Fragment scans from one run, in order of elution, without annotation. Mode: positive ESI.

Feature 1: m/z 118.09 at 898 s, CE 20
mz | Abund
---: | ---:
118.09 | 100

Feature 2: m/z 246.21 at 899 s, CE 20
mz | Abund
---: | ---:
246.21 | 100
88.08 | 29

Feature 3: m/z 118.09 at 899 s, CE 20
mz | Abund
---: | ---:
118.09 | 100

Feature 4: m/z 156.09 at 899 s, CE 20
mz | Abund
---: | ---:
110.08 | 100
98.98 | 14
93.05 | 12
83.06 | 31
82.06 | 15

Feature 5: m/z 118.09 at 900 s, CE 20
mz | Abund
---: | ---:
118.09 | 100

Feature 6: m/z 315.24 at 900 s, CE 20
mz | Abund
---: | ---:
315.24 | 100

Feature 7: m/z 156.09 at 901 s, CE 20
mz | Abund
---: | ---:
111.08 | 11
110.08 | 100
93.05 | 14
83.06 | 16

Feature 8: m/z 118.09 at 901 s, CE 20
mz | Abund
---: | ---:
118.09 | 100

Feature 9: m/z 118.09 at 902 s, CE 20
mz | Abund
---: | ---:
118.09 | 100

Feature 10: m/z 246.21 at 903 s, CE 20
mz | Abund
---: | ---:
246.21 | 100
88.08 | 33

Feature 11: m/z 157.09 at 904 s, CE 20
mz | Abund
---: | ---:
110.08 | 100
93.05 | 11
83.06 | 20
82.06 | 12

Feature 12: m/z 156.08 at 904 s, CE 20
mz | Abund
---: | ---:
110.08 | 100
98.98 | 12
83.06 | 22
82.06 | 10

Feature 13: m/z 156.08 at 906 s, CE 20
mz | Abund
---: | ---:
110.08 | 100
83.07 | 22
82.06 | 12

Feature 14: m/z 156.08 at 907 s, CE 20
mz | Abund
---: | ---:
156.08 | 14
110.08 | 100
98.98 | 12
95.06 | 13
93.05 | 14
83.06 | 26

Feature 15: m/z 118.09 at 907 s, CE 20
mz | Abund
---: | ---:
118.09 | 100

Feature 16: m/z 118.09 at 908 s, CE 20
mz | Abund
---: | ---:
118.09 | 100

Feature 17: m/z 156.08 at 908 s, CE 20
mz | Abund
---: | ---:
156.08 | 15
110.08 | 100
98.98 | 18
95.07 | 14
93.05 | 14
83.06 | 28

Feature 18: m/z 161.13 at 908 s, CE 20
mz | Abund
---: | ---:
84.08 | 100

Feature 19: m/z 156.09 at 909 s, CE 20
mz | Abund
---: | ---:
110.08 | 100
93.05 | 15

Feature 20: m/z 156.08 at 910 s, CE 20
mz | Abund
---: | ---:
110.08 | 100
98.98 | 17
93.05 | 13
83.06 | 25

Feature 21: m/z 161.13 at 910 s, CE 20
mz | Abund
---: | ---:
84.09 | 100

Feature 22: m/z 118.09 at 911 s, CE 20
mz | Abund
---: | ---:
118.09 | 100
72.08 | 23

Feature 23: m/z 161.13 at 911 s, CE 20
mz | Abund
---: | ---:
84.09 | 100

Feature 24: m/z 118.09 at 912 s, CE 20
mz | Abund
---: | ---:
118.09 | 100

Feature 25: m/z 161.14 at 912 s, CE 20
mz | Abund
---: | ---:
130.09 | 36
84.09 | 100

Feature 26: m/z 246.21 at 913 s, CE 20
mz | Abund
---: | ---:
246.21 | 100
70.07 | 17

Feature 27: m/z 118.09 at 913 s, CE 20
mz | Abund
---: | ---:
118.09 | 100

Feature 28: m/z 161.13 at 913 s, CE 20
mz | Abund
---: | ---:
130.09 | 36
84.08 | 100

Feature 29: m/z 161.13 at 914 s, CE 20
mz | Abund
---: | ---:
130.09 | 20
84.08 | 100

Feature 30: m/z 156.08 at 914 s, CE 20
mz | Abund
---: | ---:
110.08 | 100
93.05 | 15
83.06 | 21

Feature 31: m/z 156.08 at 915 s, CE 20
mz | Abund
---: | ---:
110.08 | 100
98.98 | 16

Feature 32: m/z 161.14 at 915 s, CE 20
mz | Abund
---: | ---:
130.09 | 21
98.10 | 13
84.09 | 100

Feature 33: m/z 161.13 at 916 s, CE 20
mz | Abund
---: | ---:
130.09 | 26
98.10 | 17
84.09 | 100

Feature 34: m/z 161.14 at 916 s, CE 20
mz | Abund
---: | ---:
130.09 | 31
84.09 | 100

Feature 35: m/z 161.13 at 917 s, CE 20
mz | Abund
---: | ---:
130.09 | 26
85.09 | 10
84.08 | 100

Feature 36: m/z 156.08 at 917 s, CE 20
mz | Abund
---: | ---:
156.08 | 17
110.08 | 100
98.98 | 17
95.07 | 15
93.05 | 16
83.06 | 26

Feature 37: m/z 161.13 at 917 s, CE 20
mz | Abund
---: | ---:
130.09 | 22
98.10 | 13
84.08 | 100

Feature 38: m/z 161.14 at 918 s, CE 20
mz | Abund
---: | ---:
130.09 | 27
98.10 | 9
84.09 | 100

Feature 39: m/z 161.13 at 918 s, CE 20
mz | Abund
---: | ---:
161.13 | 10
130.09 | 26
98.10 | 14
84.08 | 100

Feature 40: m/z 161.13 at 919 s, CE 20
mz | Abund
---: | ---:
130.09 | 26
98.10 | 9
84.08 | 100

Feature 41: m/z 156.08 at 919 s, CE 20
mz | Abund
---: | ---:
110.08 | 100
83.06 | 18

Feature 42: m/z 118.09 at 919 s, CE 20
mz | Abund
---: | ---:
118.09 | 100

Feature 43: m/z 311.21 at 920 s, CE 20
mz | Abund
---: | ---:
311.21 | 100

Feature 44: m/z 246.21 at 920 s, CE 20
mz | Abund
---: | ---:
246.21 | 100
70.07 | 32

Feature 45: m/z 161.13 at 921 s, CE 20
mz | Abund
---: | ---:
130.09 | 31
98.10 | 8
84.08 | 100

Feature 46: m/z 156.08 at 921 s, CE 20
mz | Abund
---: | ---:
110.08 | 100
98.98 | 14
93.05 | 15
83.06 | 17

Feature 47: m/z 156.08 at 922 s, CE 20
mz | Abund
---: | ---:
156.08 | 19
110.08 | 100
98.98 | 16

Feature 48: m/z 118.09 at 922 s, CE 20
mz | Abund
---: | ---:
118.09 | 100

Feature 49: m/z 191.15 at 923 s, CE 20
mz | Abund
---: | ---:
84.09 | 100

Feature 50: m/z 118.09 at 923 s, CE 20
mz | Abund
---: | ---:
118.09 | 100

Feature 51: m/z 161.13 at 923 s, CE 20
mz | Abund
---: | ---:
161.13 | 11
130.09 | 24
98.10 | 14
84.09 | 100

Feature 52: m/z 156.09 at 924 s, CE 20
mz | Abund
---: | ---:
110.08 | 100
95.06 | 13
83.06 | 13

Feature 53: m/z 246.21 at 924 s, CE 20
mz | Abund
---: | ---:
246.21 | 100

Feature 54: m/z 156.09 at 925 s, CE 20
mz | Abund
---: | ---:
156.08 | 17
110.08 | 100
83.06 | 27
82.06 | 18

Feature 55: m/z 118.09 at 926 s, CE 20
mz | Abund
---: | ---:
118.09 | 100

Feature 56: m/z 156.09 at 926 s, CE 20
mz | Abund
---: | ---:
110.08 | 100
83.06 | 18

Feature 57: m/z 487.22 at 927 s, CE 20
mz | Abund
---: | ---:
487.22 | 100

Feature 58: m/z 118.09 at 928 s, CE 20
mz | Abund
---: | ---:
118.09 | 100

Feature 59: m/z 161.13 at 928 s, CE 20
mz | Abund
---: | ---:
130.09 | 30
84.08 | 100

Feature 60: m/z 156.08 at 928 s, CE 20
mz | Abund
---: | ---:
110.08 | 100
98.98 | 16
83.07 | 20
82.06 | 18

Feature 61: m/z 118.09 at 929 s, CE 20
mz | Abund
---: | ---:
118.09 | 100

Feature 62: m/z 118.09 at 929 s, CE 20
mz | Abund
---: | ---:
118.09 | 100

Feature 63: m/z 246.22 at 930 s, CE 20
mz | Abund
---: | ---:
246.21 | 100

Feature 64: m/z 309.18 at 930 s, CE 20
mz | Abund
---: | ---:
309.17 | 100
291.16 | 57
273.15 | 64
84.08 | 99

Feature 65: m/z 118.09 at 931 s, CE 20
mz | Abund
---: | ---:
118.09 | 100

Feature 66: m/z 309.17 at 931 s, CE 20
mz | Abund
---: | ---:
309.17 | 63
291.16 | 52
273.15 | 44
128.07 | 51
84.09 | 100

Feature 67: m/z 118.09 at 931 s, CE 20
mz | Abund
---: | ---:
118.09 | 100

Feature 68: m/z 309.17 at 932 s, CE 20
mz | Abund
---: | ---:
309.17 | 62
291.16 | 42
273.15 | 43
128.08 | 27
84.09 | 100

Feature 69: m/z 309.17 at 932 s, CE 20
mz | Abund
---: | ---:
309.17 | 100
291.16 | 44
273.15 | 40
128.08 | 56
84.08 | 98

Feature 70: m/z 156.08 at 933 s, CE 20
mz | Abund
---: | ---:
110.08 | 100
98.98 | 19
83.06 | 20

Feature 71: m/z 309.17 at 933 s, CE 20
mz | Abund
---: | ---:
309.17 | 100
291.16 | 31
273.15 | 40
225.13 | 33
128.08 | 36
84.08 | 93

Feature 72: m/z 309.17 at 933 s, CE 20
mz | Abund
---: | ---:
309.17 | 100
291.16 | 56
273.15 | 50
130.09 | 43
128.08 | 61
84.09 | 78

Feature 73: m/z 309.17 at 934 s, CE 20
mz | Abund
---: | ---:
309.17 | 94
291.16 | 24
273.15 | 28
225.13 | 31
130.09 | 35
128.08 | 30
84.09 | 100

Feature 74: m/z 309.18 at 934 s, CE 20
mz | Abund
---: | ---:
309.17 | 95
291.16 | 61
273.15 | 47
225.13 | 48
130.09 | 41
128.08 | 60
84.09 | 100

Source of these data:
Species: Homo sapiens
Instrument: Bruker Impact II QqTOF
Method: HILIC; SeQuant ZIC-pHILIC Column; Bruker Impact II QqTOF
Clinical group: decompensated NAFLD-related cirrhosis
Material: serum
Sample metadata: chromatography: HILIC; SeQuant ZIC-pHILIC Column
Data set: Cirrhosis-related metabolomics study
